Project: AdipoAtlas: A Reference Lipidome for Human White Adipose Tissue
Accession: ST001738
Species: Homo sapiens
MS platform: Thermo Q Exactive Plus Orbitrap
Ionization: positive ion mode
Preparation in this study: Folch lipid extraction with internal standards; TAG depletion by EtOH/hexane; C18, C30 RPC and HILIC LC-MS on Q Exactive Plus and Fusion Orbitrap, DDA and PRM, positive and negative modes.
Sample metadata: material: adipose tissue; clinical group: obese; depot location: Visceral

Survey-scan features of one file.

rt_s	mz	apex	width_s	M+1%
189	190.109	8.7e5	7	-
189	177.114	6.7e5	7	-
189	204.125	6.1e5	5	-
189	161.082	5.1e5	7	-
189	179.093	3.8e5	7	-
189	231.135	3.5e5	7	-
189	242.510	3.4e5	6	-
190	355.220	1.6e6	10	9
190	188.092	8.2e5	8	9
190	346.707	5.9e5	11	34
191	692.406	1.0e6	9	29
191	250.180	1.9e5	9	-
191	217.120	4.9e5	7	-
192	163.098	2.2e6	4	7
192	210.058	8.2e5	320	-
192	284.222	3.5e5	34	-
192	214.095	3.3e5	6	-
193	326.709	1.5e6	17	32
193	369.222	5.0e5	15	30
193	214.084	4.1e5	17	-
193	318.196	2.8e5	10	-
193	608.386	2.2e6	8	28
193	652.412	2.1e6	15	31
193	174.113	2.0e5	13	-
194	405.196	6.7e5	20	17
194	250.119	2.8e5	30	-
194	201.002	2.4e5	10	-
194	198.997	2.4e5	18	-
194	657.367	2.1e5	15	-
194	384.217	2.0e5	17	-
194	262.238	2.5e5	10	-
195	368.720	1.4e6	17	-
195	736.433	1.2e6	17	38
195	379.711	4.7e5	17	33
195	550.629	1.9e6	6	48
195	150.103	2.2e5	14	-
196	165.114	2.0e6	7	10
196	167.129	1.2e6	4	-
196	192.125	1.2e6	7	10
196	180.125	8.3e5	5	-
196	194.140	7.7e5	7	-
196	179.129	6.7e5	4	-
196	155.129	6.7e5	3	-
196	206.140	6.5e5	3	-
196	152.118	6.0e5	3	-
196	169.145	5.1e5	3	-
196	181.145	4.5e5	3	-
196	167.093	4.1e5	15	-
196	208.156	4.1e5	4	-
196	169.109	3.9e5	4	-
196	233.151	3.5e5	7	-
196	154.134	3.3e5	4	-
196	196.156	2.9e5	3	-
196	191.129	2.9e5	3	-
196	164.118	2.6e5	3	-
196	218.140	2.5e5	12	-
196	193.145	2.4e5	7	-
196	235.167	2.4e5	4	-
196	183.124	2.4e5	6	-
196	220.156	2.3e5	5	-
196	260.162	2.1e5	4	-
196	247.167	2.0e5	3	-
196	383.214	1.1e6	19	-
196	161.968	9.8e5	32	-
196	441.333	6.4e5	6	25
196	741.388	2.5e5	18	-
197	337.700	2.6e5	11	-
197	280.176	2.2e5	19	-
198	522.598	1.1e6	6	40
199	165.051	1.8e6	33	-
199	290.248	1.1e6	5	22
199	228.232	3.2e5	7	-
200	244.264	1.1e6	6	16
200	323.181	1.1e6	20	-
200	494.566	6.2e5	5	34
200	400.358	4.8e5	14	27
200	205.086	2.0e5	2	-
201	610.404	2.9e5	23	-
201	343.332	2.5e5	6	-
202	201.072	1.0e6	23	-
202	214.095	3.2e5	15	-
204	203.139	2.6e5	10	-
204	462.343	2.0e5	12	-
205	206.992	2.0e5	56	-
206	368.425	5.7e5	5	28
206	198.997	2.3e5	7	-
206	194.140	4.3e5	3	-
206	214.084	4.0e5	14	-
206	244.227	3.1e5	12	-
206	421.259	2.7e5	11	-
206	480.353	2.4e5	8	-
208	202.994	1.8e6	43	-
208	184.170	4.7e5	6	-
209	242.284	8.6e5	6	18
209	214.085	4.1e5	13	-
210	198.996	2.4e5	17	-
212	234.207	4.2e5	9	-
213	167.129	8.0e5	4	-
213	341.255	5.6e5	10	22
213	268.191	4.3e5	6	15
213	204.125	4.2e5	3	-
213	179.129	4.0e5	4	-
213	152.118	3.9e5	3	-
213	161.082	3.6e5	4	-
213	175.098	3.0e5	4	-
213	179.093	2.7e5	4	-
213	206.140	2.6e5	4	-
214	284.295	2.8e5	8	-
214	214.095	3.7e5	13	-
214	457.277	3.4e5	10	26
214	198.997	2.4e5	10	-
215	214.085	4.3e5	16	-
215	452.322	7.0e5	10	28
215	645.931	3.7e5	26	-
215	184.003	3.0e5	32	-
215	201.002	2.2e5	5	-
216	158.154	1.3e6	9	-
216	214.253	8.3e5	5	-
216	201.976	4.0e5	55	-
216	205.048	2.4e5	132	-
216	517.412	2.2e5	6	40
216	160.987	2.1e5	30	-
217	614.423	2.0e5	21	-
217	163.969	3.2e5	59	-
217	199.006	2.4e5	32	-
217	276.196	2.0e5	23	-
218	205.039	2.5e5	54	-
218	318.196	2.0e5	5	-
219	316.962	2.2e5	8	-
219	659.445	2.0e5	27	-
219	202.994	2.2e6	18	-
219	327.211	6.0e5	7	23
219	297.991	3.6e5	21	-
220	631.916	9.2e5	36	-
220	151.098	8.5e5	6	-
220	645.430	6.0e5	27	-
220	228.069	6.0e5	320	-
220	178.109	3.9e5	6	-
220	176.093	2.6e5	8	-
220	657.367	1.9e5	8	-
220	153.114	9.3e5	6	-
220	192.125	4.4e5	7	-
220	205.086	2.4e5	20	-
221	659.482	2.0e5	12	-
221	605.080	2.2e5	15	-
222	228.232	1.3e6	6	17
222	198.996	2.9e5	19	-
223	201.072	1.4e6	30	8
223	161.968	1.2e6	36	-
223	202.014	3.6e5	26	-
223	162.005	2.6e5	30	-
223	454.347	6.1e5	26	20
223	214.095	3.8e5	15	-
223	174.957	3.1e5	59	-
224	631.414	1.3e6	43	-
224	214.084	4.5e5	8	-
224	193.986	1.2e6	78	-
224	475.326	6.4e5	25	34
225	388.394	3.3e5	5	27
225	453.344	2.3e6	27	-
225	298.347	1.2e6	5	23
225	632.417	4.4e5	23	-
225	605.414	2.3e5	16	-
226	726.544	2.6e5	11	-
226	219.174	2.0e6	7	17
226	356.389	4.2e5	5	21
227	806.606	2.9e5	12	-
227	308.222	2.1e5	5	-
227	399.748	2.0e6	26	27
227	282.207	5.6e5	42	-
228	390.733	6.4e5	24	43
228	478.322	4.9e5	5	39
228	360.362	8.2e5	5	31
228	214.085	3.9e5	7	-
229	357.737	1.4e6	25	-
229	394.749	5.4e5	8	45
229	449.222	5.2e5	14	-
229	244.264	2.8e5	6	-
229	681.458	2.7e5	25	33
229	619.755	2.1e5	8	-
231	153.114	1.2e6	2	-
231	165.114	8.5e5	2	-
231	167.129	5.5e5	2	-
231	178.109	4.4e5	6	-
231	177.114	3.9e5	5	-
231	194.140	3.7e5	6	-
231	180.124	3.0e5	8	-
231	204.125	2.9e5	6	-
231	155.129	2.8e5	5	-
231	179.129	2.8e5	10	-
231	152.118	2.4e5	5	-
231	710.417	2.1e5	25	44
231	175.098	1.9e5	6	-
231	348.723	1.1e6	24	-
231	270.316	5.9e5	5	22
231	441.332	2.7e5	6	-
231	681.960	2.3e5	22	-
232	780.591	1.6e6	12	-
232	653.427	1.3e6	51	73
232	427.240	1.1e6	13	16
